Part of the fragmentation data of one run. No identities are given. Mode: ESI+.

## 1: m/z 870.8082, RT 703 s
strong (>30%): 226.9509 438.5013 439.5020 430.9131
medium (5-30%): 566.8816 362.9282 227.9522 158.9608 494.5573 440.5077 868.5767 498.8957 294.9366 634.8771 473.2768 688.0308 200.9491 636.8888 207.1011 636.8034 326.8840 347.1053

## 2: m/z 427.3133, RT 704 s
strong (>30%): 226.9502 158.9618
medium (5-30%): 362.9190 425.4481 167.0674 424.3522 294.9334 146.1261 413.3439 151.0755 207.0995 357.1361 260.0286 282.3214 231.1395 188.1144
weak (<5%): 425.2857 424.4927 425.3569

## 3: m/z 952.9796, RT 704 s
strong (>30%): 522.5941 523.6003
medium (5-30%): 226.9486 524.6025 430.9099 242.9270 454.3429 772.8143
weak (<5%): 520.5673 660.5417 702.8458 373.3018 203.1757 795.3466 881.5718 320.8699 938.9058 838.8785 882.6240 949.7440 188.0407 432.3483

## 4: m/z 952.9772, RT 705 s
strong (>30%): 522.5935 523.5955
medium (5-30%): 524.5956 226.9496
weak (<5%): 430.9099 228.9689 453.3323 187.0315 408.2957 270.9705 517.5400 167.0672 584.8878 906.8725 446.8535 494.5630 179.1630 411.1481 190.9119 357.2686 381.0442 454.3316

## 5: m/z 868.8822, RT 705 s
strong (>30%): 438.4994
medium (5-30%): 226.9505 439.5026 440.5038 566.8869 362.9240 453.3368 430.9170 187.0349
weak (<5%): 332.1843 583.2523 320.8628 186.2165 366.3242 181.0756 358.1420 614.4907 634.8734 801.7866 206.1369 243.0946 567.9576

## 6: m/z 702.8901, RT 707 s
strong (>30%): 430.9130 226.9512 362.9228 498.8985
medium (5-30%): 158.9629 566.8870 431.9143 277.1760 277.1369 698.9816 227.9473 698.4818 363.9277 432.9147 496.9575 701.3759 494.5655 275.1445 700.6221 269.2143 453.3318 700.5225

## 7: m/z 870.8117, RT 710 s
strong (>30%): 226.9487
medium (5-30%): 439.5128 438.5026 430.9089 158.9612 634.8796 362.9266 431.9204 835.4940 832.2777 248.1766 462.2022 867.5233 464.8719 812.6287 564.9933 566.8892 446.3287 498.8894 282.2083 868.6642 217.1131

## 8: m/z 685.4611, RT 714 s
strong (>30%): 226.9512 158.9604 683.4335 683.7233 447.9166 376.8113 465.8865 284.9844 532.9557 162.0981 388.3383 406.2973 515.9092 683.5594 379.9174 437.1478 378.1957 617.3934 311.2858 415.0093 515.4392 478.9641

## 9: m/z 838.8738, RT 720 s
strong (>30%): 226.9496 362.9215
medium (5-30%): 566.8899 702.8683 430.9170 158.9617 634.8821 498.9048 497.3924 620.7839 159.9357 216.9312 294.9750 455.1687 564.4068 835.6989 146.1095 320.8670 631.4267 800.8980 406.1758 431.1250

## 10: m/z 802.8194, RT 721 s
strong (>30%): 226.9489 430.9129 158.9619
medium (5-30%): 498.9030 566.9018 362.9207 634.8752 770.8373 799.5632 107.9653 254.1952 799.6490 457.3071 523.5961 374.8115 228.9483 406.9584 799.3835 800.7452 335.1481 377.3049 446.8923

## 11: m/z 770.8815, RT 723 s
strong (>30%): 430.9124 226.9488 498.8961 362.9225 566.8836 634.8726
medium (5-30%): 158.9622 227.9524 431.9121 228.9527 494.5581 567.8904 666.7961 443.1035 294.9390 429.8598 702.8565 635.8859 704.5998 739.4730 499.9025 430.9829

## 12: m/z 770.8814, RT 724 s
strong (>30%): 226.9501 430.9110 498.9016 634.8737 362.9262 566.8857
medium (5-30%): 158.9630 702.8611 704.8759 294.9348 227.9534 494.5623 703.5574 627.5256 235.0962 634.8112 379.1972 636.8815 732.4496 499.8983 568.9008 362.8432

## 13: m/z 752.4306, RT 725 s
strong (>30%): 709.3757 710.3752 226.9496
medium (5-30%): 711.3821 712.3826 430.9047 362.9253 749.5184 447.8981 243.9441 479.0926 515.0347 545.2225 710.4512 295.1249 158.9661 450.1457 498.9108 235.1236 453.3481 712.8342 182.9608

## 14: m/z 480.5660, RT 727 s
strong (>30%): 226.9485 240.2608 158.9619 390.4503 477.4905 227.1419 477.3965 127.1529 324.8152 413.1977 277.9381 420.8757 464.9063 289.9138
medium (5-30%): 411.1773 441.3055 284.8997 257.3051 439.1172 174.9341 365.2515 446.4381

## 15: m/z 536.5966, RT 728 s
strong (>30%): 226.9509 533.8154 284.2926 304.2422 533.5409 265.9683 257.2763 281.8741 285.8209 362.9576 534.5604 272.8943 285.2996 284.3300 270.3128 471.8197 146.1216 498.8984 252.2695 254.2778 268.3008 368.3239

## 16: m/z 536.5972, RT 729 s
strong (>30%): 284.2921 226.9565 124.9982 534.5493 158.9653 484.0453 492.2449 320.8663 430.9215 240.2695 280.2550 404.9083 520.2875 248.9417 270.3154
medium (5-30%): 225.0404 230.9276 285.2921 450.2045 332.1407 504.8140 340.3708

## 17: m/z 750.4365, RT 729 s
strong (>30%): 709.3806
medium (5-30%): 712.3773 710.3768 711.3776 226.9488 747.8460 494.5527 158.9618 493.2760 746.8503 713.3796 252.8668 420.8828 702.8425 227.9490 580.2805 243.9269 517.9339 631.3853 455.2101 634.8838 463.2286

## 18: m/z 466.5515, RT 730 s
strong (>30%): 226.9474 158.9625 242.2863 430.9089 464.5116 336.3110
medium (5-30%): 362.9874 265.9471 463.3338 453.8018 205.1951 413.9823 144.1312 227.9612 303.0937 421.3325 461.9063 265.9841 463.7797 232.8950 294.9265 382.4132

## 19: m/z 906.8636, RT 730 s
strong (>30%): 226.9487 634.8718 702.8676
medium (5-30%): 430.9149 770.8529 294.9369 498.8933 362.9246 904.5693 566.8887 158.9617 839.5012 838.8438 704.9025 841.5156 635.8674 473.9441 226.0210 92.9837 431.9122 264.1176 363.9301

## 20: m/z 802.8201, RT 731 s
strong (>30%): 226.9498
medium (5-30%): 430.9119 362.9225 566.8901 158.9622 498.8976 494.5592 144.0070 800.7500 600.9198 634.8719 582.8682 706.3459 228.9540 230.9520 177.9849 363.9337 146.1214 158.9353 587.3939 294.9370 298.9085

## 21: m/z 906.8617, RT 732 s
strong (>30%): 226.9497
medium (5-30%): 770.8539 634.8713 362.9268 430.9083 498.9057 702.8664 838.8352 437.8700 566.8853 702.5418 904.5756 635.8721 264.1627 703.8758 771.8849 903.5464 159.9643 311.3017 434.9096 602.2911 158.9642

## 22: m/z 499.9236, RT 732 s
strong (>30%): 226.9498 496.5722 158.9634
medium (5-30%): 497.5756 430.9062 362.9261 497.7909 294.9350 320.8613 320.9269 497.3380 479.1925 100.1209 495.5685 228.9439 294.9778 497.9818 339.7029 496.8254 497.8220 498.3550 90.9755

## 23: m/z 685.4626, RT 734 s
strong (>30%): 226.9509 682.5178 362.9272 447.9072

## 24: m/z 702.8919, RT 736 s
strong (>30%): 430.9147 226.9498 362.9275
medium (5-30%): 498.9019 431.9194 158.9636 294.9384 494.5697 634.8824 430.9772 320.8676 551.3218 636.8762 500.8993 430.8035 700.6232 366.2799 568.8851 638.9523 127.1463 219.1035 322.2345

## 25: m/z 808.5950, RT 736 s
strong (>30%): 146.1157
medium (5-30%): 226.9523 147.1192 770.8543 430.9068 362.9264 503.9936 566.8866 683.4832 227.9529 702.8884 150.1382 498.9171 690.6044 84.8941 805.7453 771.1748 129.9899 439.0345 243.9341 336.9292 643.1349

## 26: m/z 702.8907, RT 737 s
strong (>30%): 430.9142 226.9504 362.9227
medium (5-30%): 158.9622 566.8907 498.8947 494.5585 294.9372 138.0815 431.1582 549.4797 635.4294 296.8959 432.9169 91.0498 364.9207 431.9231 507.6859 435.1930 699.6397 700.6687 184.0882

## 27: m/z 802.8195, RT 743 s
strong (>30%): 226.9482
medium (5-30%): 430.9140 362.9220 158.9662 498.9040 566.8900 598.1322 298.9704 228.9540 362.2634 227.9563 531.2638 669.1845 153.0908 146.1147 301.2047 379.2089 671.4673 378.8989 329.2671 637.8640 799.7266

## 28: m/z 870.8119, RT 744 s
strong (>30%): 226.9490 158.9651
medium (5-30%): 430.9178 498.8950 566.8836 362.9265 868.5590 634.8995 867.5654 657.4611 702.8701 867.7906 228.9528 501.2744 322.2585 480.5489 218.9201 313.1836 703.8597 286.2480 318.2053 327.2225

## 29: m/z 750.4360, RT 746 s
strong (>30%): 709.3773 711.3763 710.3807
medium (5-30%): 712.3808 685.4299
weak (<5%): 226.9481 713.3865 693.3388 686.4269 694.3519 714.3837 447.9002 158.9620 746.8359 747.8373 695.3454 494.5634 467.5294 711.1984 748.5231 653.3028 713.4755

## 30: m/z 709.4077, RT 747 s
strong (>30%): 663.4490 664.4537 495.2629 551.3245
medium (5-30%): 607.3863 226.9521 439.2000 552.3365 665.4582 362.9272 707.4783 496.2648 269.9590 508.1500 608.3981 705.5766 707.5336 440.2050 707.1223 666.4639 705.4341 430.9109

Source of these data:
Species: Cyanobacteria
Acquired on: maXis
Preparation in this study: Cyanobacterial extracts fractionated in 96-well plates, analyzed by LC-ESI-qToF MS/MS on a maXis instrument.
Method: LC-ESI-qToF MS/MS, maXis
Project: Cyanobacteria
